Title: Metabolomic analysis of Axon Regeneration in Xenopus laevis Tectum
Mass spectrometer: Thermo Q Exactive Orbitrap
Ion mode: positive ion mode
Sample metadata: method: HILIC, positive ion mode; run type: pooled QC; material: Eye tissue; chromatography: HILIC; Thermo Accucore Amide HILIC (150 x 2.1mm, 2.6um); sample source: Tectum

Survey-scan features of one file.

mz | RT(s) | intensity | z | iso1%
83.0607 | 429 | 8.1e4 | - | -
106.0457 | 429 | 3.2e4 | - | -
284.3301 | 430 | 2.9e5 | 1 | 20
203.1748 | 430 | 3.4e4 | 1 | 10
273.1662 | 430 | 3.3e4 | 1 | 15
332.3299 | 430 | 2.8e4 | - | -
313.1973 | 430 | 2.5e4 | - | -
255.1557 | 430 | 2.5e4 | - | -
304.2987 | 430 | 2.4e4 | 1 | 22
74.0969 | 433 | 9.5e4 | 1 | 6
83.0607 | 433 | 6.0e4 | - | -
102.0915 | 433 | 5.1e4 | - | -
105.1104 | 434 | 8.0e4 | - | -
86.0968 | 434 | 4.0e4 | - | -
102.1279 | 434 | 2.5e4 | - | -
83.0607 | 436 | 4.8e4 | - | -
285.3334 | 437 | 3.9e4 | 1 | 12
232.1147 | 437 | 2.7e4 | - | -
284.3301 | 443 | 2.2e5 | 1 | 20
113.1073 | 443 | 4.9e4 | 1 | 9
105.1104 | 443 | 4.1e4 | 1 | 9
273.1662 | 443 | 3.3e4 | - | -
203.1748 | 443 | 2.8e4 | - | -
332.3299 | 443 | 2.5e4 | 1 | 29
102.0915 | 444 | 9.9e4 | 1 | 5
79.9901 | 444 | 8.4e4 | - | -
86.0968 | 444 | 5.7e4 | - | -
106.0457 | 444 | 3.0e4 | - | -
105.0424 | 447 | 1.2e5 | - | -
102.0915 | 447 | 2.9e4 | - | -
284.3301 | 450 | 2.2e5 | 1 | 21
113.1073 | 450 | 3.9e4 | 1 | 8
332.3299 | 450 | 2.5e4 | - | -
102.0915 | 451 | 7.6e4 | - | -
79.9901 | 451 | 6.0e4 | - | -
86.0968 | 451 | 4.4e4 | - | -
273.1662 | 451 | 3.1e4 | - | -
113.1073 | 454 | 3.2e4 | - | -
105.0424 | 455 | 2.7e5 | - | -
74.0969 | 455 | 7.0e4 | - | -
102.0915 | 458 | 1.1e5 | 1 | 5
105.1104 | 458 | 1.0e5 | - | -
83.0607 | 458 | 9.8e4 | - | -
79.9901 | 458 | 8.6e4 | - | -
86.0968 | 458 | 5.6e4 | - | -
113.1073 | 458 | 4.0e4 | - | -
106.0457 | 458 | 3.8e4 | - | -
105.0424 | 459 | 1.2e5 | - | -
74.0969 | 459 | 4.0e4 | - | -
105.1104 | 462 | 2.8e4 | - | -
273.1662 | 463 | 4.2e4 | 1 | 15
332.3298 | 463 | 2.7e4 | 1 | 27
304.2987 | 463 | 2.4e4 | 1 | 24
284.3301 | 464 | 3.0e5 | 1 | 20
113.1073 | 464 | 5.9e4 | 1 | 8
203.1748 | 464 | 3.9e4 | 1 | 11
313.1973 | 464 | 3.3e4 | 1 | 16
255.1557 | 464 | 2.8e4 | 1 | 15
232.1147 | 464 | 2.8e4 | - | -
104.1071 | 470 | 8.5e4 | - | -
285.3334 | 472 | 2.6e4 | - | -
102.0915 | 475 | 5.1e4 | - | -
284.3301 | 477 | 2.6e5 | 1 | 19
74.0969 | 477 | 1.3e5 | 1 | 4
113.1073 | 477 | 8.3e4 | 1 | 7
273.1661 | 477 | 5.7e4 | 1 | 13
79.9901 | 477 | 5.0e4 | - | -
86.0968 | 477 | 4.7e4 | 1 | 9
203.1748 | 477 | 4.5e4 | 1 | 11
83.0607 | 477 | 4.1e4 | - | -
313.1973 | 477 | 3.8e4 | 1 | 16
332.3299 | 477 | 3.1e4 | 1 | 21
255.1557 | 477 | 2.9e4 | - | -
217.1039 | 477 | 2.6e4 | - | -
304.2987 | 477 | 2.6e4 | 1 | 23
111.0917 | 477 | 2.5e4 | - | -
261.1299 | 477 | 2.4e4 | 1 | 8
232.1147 | 477 | 2.4e4 | - | -
105.0424 | 479 | 9.3e4 | 1 | 14
105.1104 | 483 | 1.2e5 | - | -
83.0607 | 483 | 8.6e4 | - | -
79.9901 | 483 | 8.4e4 | - | -
86.0967 | 483 | 7.9e4 | - | -
113.1073 | 483 | 7.2e4 | 1 | 8
203.1747 | 483 | 3.0e4 | 1 | 10
106.0457 | 483 | 2.9e4 | - | -
102.1278 | 483 | 2.7e4 | 1 | 5
111.0916 | 483 | 2.5e4 | - | -
284.3300 | 486 | 2.1e5 | 1 | 20
273.1661 | 486 | 4.8e4 | 1 | 12
313.1973 | 486 | 3.3e4 | 1 | 17
255.1557 | 486 | 2.9e4 | - | -
332.3298 | 486 | 2.6e4 | 1 | 29
284.3301 | 493 | 2.0e5 | 1 | 18
105.1104 | 493 | 1.7e5 | - | -
113.1073 | 493 | 1.1e5 | 1 | 7
79.9901 | 493 | 1.0e5 | - | -
86.0968 | 493 | 9.3e4 | 1 | 5
106.0457 | 493 | 4.4e4 | - | -
102.1279 | 493 | 3.9e4 | - | -
104.1070 | 494 | 3.3e5 | - | -
273.1662 | 494 | 4.4e4 | 1 | 12
203.1748 | 494 | 3.4e4 | 1 | 10
313.1973 | 494 | 3.1e4 | 1 | 14
255.1557 | 494 | 3.1e4 | 1 | 12
74.0969 | 500 | 6.6e4 | - | -
102.0915 | 500 | 4.4e4 | - | -
105.0424 | 503 | 1.1e5 | - | -
102.0914 | 507 | 1.6e5 | 1 | 6
105.1104 | 507 | 8.8e4 | - | -
79.9901 | 507 | 8.3e4 | - | -
86.0967 | 507 | 6.7e4 | 1 | 5
102.1278 | 507 | 2.4e4 | - | -
106.0457 | 507 | 2.4e4 | - | -
284.3301 | 507 | 2.2e5 | 1 | 19
113.1073 | 507 | 9.7e4 | 1 | 7
273.1662 | 507 | 5.5e4 | 1 | 12
313.1973 | 507 | 3.7e4 | 1 | 16
255.1557 | 507 | 3.6e4 | 1 | 11
232.1148 | 507 | 3.1e4 | - | -
217.1040 | 507 | 3.1e4 | 1 | 8
332.3299 | 507 | 2.4e4 | 1 | 24
225.0712 | 508 | 2.6e4 | 1 | 8
284.3301 | 512 | 1.5e5 | 1 | 19
203.1748 | 512 | 2.7e4 | - | -
105.1104 | 516 | 1.2e5 | 1 | 4
284.3301 | 516 | 1.1e5 | 1 | 21
83.0607 | 516 | 9.1e4 | - | -
113.1073 | 516 | 8.9e4 | 1 | 7
86.0968 | 516 | 8.1e4 | 1 | 6
273.1662 | 516 | 3.6e4 | 1 | 15
106.0457 | 516 | 2.9e4 | - | -
102.1279 | 516 | 2.9e4 | 1 | 8
284.3301 | 519 | 1.6e5 | 1 | 21
113.1073 | 519 | 6.1e4 | - | -
79.9901 | 519 | 2.8e4 | - | -
203.1748 | 519 | 2.8e4 | - | -
332.3299 | 519 | 2.4e4 | - | -
102.0915 | 521 | 4.2e4 | - | -
273.1661 | 522 | 1.4e5 | 1 | 12
313.1973 | 522 | 9.4e4 | 1 | 16
255.1557 | 522 | 4.3e4 | 1 | 14
215.1247 | 522 | 4.0e4 | 1 | 11
255.1557 | 526 | 3.4e4 | - | -
83.0608 | 527 | 8.6e4 | - | -
113.1073 | 527 | 8.1e4 | 1 | 5
79.9901 | 527 | 7.3e4 | - | -
86.0968 | 527 | 5.9e4 | - | -
106.0457 | 527 | 2.8e4 | - | -
102.1279 | 527 | 2.7e4 | - | -
111.0917 | 527 | 2.4e4 | - | -
104.1070 | 528 | 8.4e4 | 1 | 7
74.0969 | 531 | 1.7e5 | 1 | 4
79.9901 | 531 | 8.5e4 | - | -
83.0607 | 531 | 6.9e4 | - | -
86.0967 | 531 | 6.8e4 | 1 | 5
273.1661 | 531 | 5.5e4 | 1 | 12
313.1972 | 531 | 4.0e4 | 1 | 18
106.0457 | 531 | 2.8e4 | - | -
284.3300 | 532 | 1.2e5 | 1 | 20
113.1073 | 532 | 7.6e4 | - | -
255.1557 | 532 | 3.5e4 | 1 | 13
74.0969 | 536 | 1.6e5 | - | -
105.1104 | 536 | 6.4e4 | - | -
79.9901 | 536 | 6.1e4 | - | -
86.0968 | 536 | 6.0e4 | - | -
83.0608 | 536 | 5.0e4 | - | -
284.3301 | 540 | 1.0e5 | 1 | 20
83.0608 | 540 | 9.0e4 | - | -
105.1104 | 540 | 8.3e4 | - | -
86.0968 | 540 | 7.4e4 | - | -
273.1662 | 540 | 4.7e4 | - | -
313.1974 | 540 | 3.5e4 | 1 | 18
106.0458 | 540 | 3.2e4 | - | -
255.1558 | 540 | 2.9e4 | - | -
241.0487 | 540 | 2.5e4 | - | -
284.3302 | 544 | 1.4e5 | 1 | 21
113.1073 | 544 | 8.0e4 | - | -
273.1663 | 544 | 5.5e4 | 1 | 15
313.1974 | 544 | 3.6e4 | - | -
255.1558 | 544 | 3.5e4 | - | -
241.0488 | 544 | 3.1e4 | - | -
208.0387 | 544 | 3.1e4 | - | -
227.0332 | 544 | 2.9e4 | - | -
217.1040 | 544 | 2.4e4 | - | -
215.1248 | 544 | 2.4e4 | - | -
74.0969 | 544 | 9.0e4 | 1 | 6
105.1105 | 544 | 3.6e4 | - | -
102.0915 | 548 | 2.0e5 | 1 | 6
83.0608 | 548 | 1.2e5 | 1 | 5
105.1104 | 548 | 9.9e4 | 1 | 4
79.9901 | 548 | 9.8e4 | - | -
86.0968 | 548 | 7.5e4 | - | -
227.0331 | 548 | 3.8e4 | - | -
241.0487 | 548 | 3.7e4 | 1 | 7
273.1662 | 548 | 3.7e4 | 1 | 17
208.0387 | 548 | 3.2e4 | - | -
106.0457 | 548 | 3.2e4 | - | -
313.1973 | 548 | 2.9e4 | 1 | 14
102.1279 | 548 | 2.7e4 | - | -
111.0917 | 548 | 2.6e4 | - | -
104.1071 | 553 | 2.7e5 | 1 | 5
105.0424 | 553 | 8.7e4 | 1 | 4
74.0969 | 553 | 4.7e4 | - | -
102.0915 | 553 | 3.3e4 | - | -
241.0487 | 554 | 5.3e4 | - | -
208.0386 | 554 | 5.2e4 | - | -
227.0331 | 554 | 4.5e4 | - | -
222.0542 | 554 | 4.1e4 | - | -
181.0278 | 554 | 3.6e4 | - | -
167.0123 | 554 | 3.0e4 | - | -
227.0332 | 558 | 7.0e4 | - | -
241.0487 | 558 | 6.2e4 | 1 | 9
273.1662 | 558 | 5.8e4 | - | -
222.0543 | 558 | 4.9e4 | 1 | 9
255.1558 | 558 | 4.3e4 | 1 | 12
181.0279 | 558 | 4.0e4 | - | -
313.1974 | 558 | 3.8e4 | - | -
144.9817 | 558 | 3.1e4 | 1 | 5
284.3301 | 561 | 1.1e5 | 1 | 20
113.1073 | 561 | 6.4e4 | 1 | 9
208.0387 | 561 | 6.4e4 | - | -
227.0331 | 561 | 5.0e4 | 1 | 8
241.0487 | 561 | 4.7e4 | - | -
273.1662 | 561 | 4.2e4 | - | -
222.0543 | 561 | 3.5e4 | - | -
181.0279 | 561 | 3.2e4 | - | -
167.0123 | 561 | 3.0e4 | - | -
313.1973 | 561 | 2.6e4 | 1 | 27
255.1558 | 561 | 2.5e4 | - | -
102.0915 | 561 | 1.3e5 | 1 | 5
74.0969 | 561 | 1.3e5 | - | -
79.9901 | 561 | 7.1e4 | - | -
83.0608 | 561 | 7.0e4 | - | -
86.0968 | 561 | 4.6e4 | - | -
74.0969 | 564 | 1.2e5 | - | -
105.0424 | 566 | 5.5e4 | - | -
104.1070 | 572 | 6.7e4 | - | -
284.3301 | 574 | 8.0e4 | 1 | 20
113.1073 | 574 | 7.2e4 | - | -
79.9901 | 574 | 6.3e4 | - | -
86.0968 | 574 | 5.0e4 | - | -
241.0487 | 574 | 4.7e4 | - | -
273.1662 | 574 | 3.4e4 | 1 | 11
222.0542 | 574 | 2.6e4 | 1 | 9
74.0969 | 574 | 1.2e5 | 1 | 4
83.0608 | 574 | 7.5e4 | - | -
105.1104 | 574 | 5.5e4 | - | -
227.0331 | 574 | 4.9e4 | - | -
106.0458 | 574 | 2.4e4 | - | -
284.3301 | 578 | 1.1e5 | 1 | 20
208.0387 | 578 | 7.0e4 | 1 | 6
227.0331 | 578 | 4.8e4 | - | -
241.0487 | 578 | 3.6e4 | - | -
273.1662 | 578 | 3.5e4 | - | -
222.0543 | 578 | 3.3e4 | - | -
313.1973 | 578 | 2.7e4 | 1 | 22
181.0279 | 578 | 2.5e4 | - | -
255.1557 | 578 | 2.4e4 | - | -
74.0969 | 582 | 5.4e4 | 1 | 5
79.9901 | 582 | 2.4e4 | - | -
102.0915 | 582 | 4.1e4 | - | -
208.0386 | 582 | 4.0e4 | - | -
241.0486 | 582 | 3.6e4 | - | -
227.0331 | 582 | 3.6e4 | - | -
83.0607 | 582 | 2.6e4 | - | -
105.0424 | 585 | 1.4e5 | - | -
284.3301 | 585 | 9.5e4 | 1 | 22
113.1073 | 585 | 7.5e4 | 1 | 8
208.0387 | 585 | 5.8e4 | - | -
227.0331 | 585 | 5.4e4 | 1 | 7
74.0969 | 585 | 5.0e4 | - | -
241.0487 | 585 | 4.8e4 | - | -
273.1662 | 585 | 3.8e4 | - | -
222.0542 | 585 | 3.3e4 | - | -
79.9901 | 585 | 3.3e4 | - | -
86.0968 | 585 | 2.9e4 | - | -
181.0279 | 585 | 2.7e4 | - | -
144.9817 | 585 | 2.7e4 | - | -
255.1558 | 585 | 2.5e4 | - | -
105.0424 | 592 | 4.1e4 | - | -
104.1071 | 592 | 3.9e4 | - | -
74.0969 | 592 | 2.7e4 | - | -
284.3301 | 595 | 1.2e5 | - | -
208.0386 | 595 | 8.7e4 | - | -
113.1073 | 595 | 6.9e4 | - | -
102.0915 | 595 | 5.5e4 | - | -
74.0969 | 595 | 4.8e4 | - | -
273.1662 | 595 | 4.3e4 | - | -
167.0122 | 595 | 3.6e4 | - | -
313.1973 | 595 | 3.5e4 | - | -
83.0607 | 595 | 3.2e4 | - | -
79.9901 | 595 | 2.7e4 | - | -
105.1104 | 595 | 2.5e4 | - | -
104.1070 | 598 | 1.1e5 | - | -
284.3301 | 598 | 1.1e5 | 1 | 22
208.0387 | 598 | 1.1e5 | 1 | 7
222.0543 | 598 | 4.7e4 | - | -
273.1662 | 598 | 3.5e4 | - | -
181.0278 | 598 | 2.8e4 | - | -
255.1557 | 598 | 2.7e4 | - | -
144.9817 | 598 | 2.4e4 | - | -
102.0915 | 599 | 1.4e5 | 1 | 6
83.0607 | 599 | 1.3e5 | - | -
113.1073 | 599 | 7.8e4 | 1 | 6
227.0331 | 599 | 7.3e4 | - | -
79.9901 | 599 | 7.1e4 | - | -
105.1104 | 599 | 5.3e4 | - | -
241.0487 | 599 | 4.7e4 | - | -
86.0968 | 599 | 4.5e4 | - | -
313.1973 | 599 | 3.0e4 | - | -
106.0457 | 599 | 2.5e4 | - | -
284.3301 | 603 | 8.2e4 | 1 | 19
113.1073 | 603 | 6.4e4 | - | -
208.0387 | 603 | 6.1e4 | - | -
227.0331 | 603 | 3.8e4 | - | -
273.1662 | 603 | 2.5e4 | - | -
241.0487 | 603 | 2.5e4 | - | -
105.0424 | 605 | 6.7e4 | 1 | 5
74.0969 | 605 | 3.8e4 | - | -
284.3301 | 608 | 7.6e4 | 1 | 20
113.1073 | 608 | 6.6e4 | - | -
208.0387 | 608 | 5.3e4 | - | -
167.0123 | 608 | 3.3e4 | - | -
227.0331 | 608 | 3.1e4 | - | -
273.1662 | 608 | 2.9e4 | - | -
74.0969 | 612 | 4.1e4 | - | -
102.0914 | 616 | 1.1e5 | 1 | 5
74.0969 | 616 | 1.1e5 | 1 | 5
83.0607 | 616 | 6.6e4 | - | -
113.1073 | 616 | 5.8e4 | 1 | 7
79.9901 | 616 | 5.6e4 | - | -
284.3301 | 616 | 5.4e4 | 1 | 21
208.0386 | 616 | 4.3e4 | - | -
86.0968 | 616 | 3.9e4 | 1 | 5
227.0331 | 616 | 3.4e4 | 1 | 8
105.0424 | 617 | 2.7e5 | 1 | 6
113.1073 | 622 | 6.7e4 | - | -
86.0968 | 622 | 4.8e4 | - | -
83.0608 | 624 | 9.7e4 | 1 | 6
208.0387 | 624 | 6.7e4 | - | -
102.1279 | 624 | 3.6e4 | - | -
284.3301 | 626 | 1.2e5 | 1 | 20
113.1073 | 626 | 9.9e4 | - | -
227.0331 | 626 | 5.7e4 | - | -
273.1662 | 626 | 5.0e4 | 1 | 13
167.0123 | 626 | 4.6e4 | - | -
255.1558 | 626 | 4.1e4 | - | -
222.0543 | 626 | 3.7e4 | 1 | 9
241.0487 | 626 | 3.7e4 | 1 | 10
181.0278 | 626 | 2.6e4 | 1 | 6
208.0387 | 632 | 8.4e4 | - | -
102.0915 | 633 | 1.9e5 | 1 | 5
74.0969 | 633 | 1.5e5 | 1 | 4
83.0608 | 633 | 9.2e4 | - | -
113.1073 | 633 | 7.7e4 | - | -
79.9901 | 633 | 7.2e4 | - | -
86.0968 | 633 | 5.6e4 | - | -
102.1279 | 633 | 2.9e4 | - | -
79.9901 | 635 | 6.2e4 | - | -
222.0542 | 636 | 3.0e4 | - | -
104.1070 | 638 | 3.5e5 | - | -
83.0607 | 640 | 1.3e5 | - | -
79.9901 | 640 | 8.9e4 | - | -
105.1104 | 640 | 8.0e4 | - | -
86.0968 | 640 | 7.5e4 | 1 | 6
102.1279 | 640 | 4.5e4 | 1 | 8
106.0457 | 640 | 3.1e4 | - | -
111.0917 | 640 | 3.1e4 | 1 | 10
255.1557 | 642 | 4.3e4 | 1 | 12
241.0487 | 642 | 3.0e4 | - | -
284.3301 | 643 | 1.1e5 | 1 | 20
208.0387 | 643 | 9.4e4 | 1 | 8
273.1662 | 643 | 5.0e4 | 1 | 14
313.1973 | 643 | 4.7e4 | - | -
167.0123 | 643 | 4.6e4 | 1 | 9
227.0331 | 643 | 4.4e4 | - | -
222.0543 | 643 | 3.2e4 | - | -
181.0279 | 643 | 2.6e4 | - | -
105.0425 | 645 | 6.9e4 | 1 | 12
105.0424 | 646 | 1.4e5 | 1 | 6
74.0969 | 646 | 5.8e4 | - | -
104.1071 | 649 | 1.8e5 | - | -
113.1073 | 649 | 9.0e4 | - | -
144.9817 | 651 | 2.4e4 | - | -
284.3301 | 652 | 8.3e4 | 1 | 21
74.0969 | 652 | 7.8e4 | 1 | 10
208.0387 | 652 | 6.2e4 | 1 | 7
313.1973 | 652 | 4.4e4 | 1 | 17
273.1662 | 652 | 4.1e4 | 1 | 13
227.0331 | 652 | 3.8e4 | 1 | 11
255.1557 | 652 | 3.3e4 | 1 | 14
167.0123 | 652 | 3.2e4 | - | -
79.9901 | 652 | 2.8e4 | - | -
203.1748 | 652 | 2.6e4 | 1 | 9
111.0917 | 652 | 2.4e4 | 1 | 10
102.0915 | 653 | 1.8e5 | 1 | 5
83.0608 | 653 | 8.3e4 | - | -
86.0968 | 653 | 5.5e4 | - | -
106.0457 | 653 | 2.4e4 | - | -
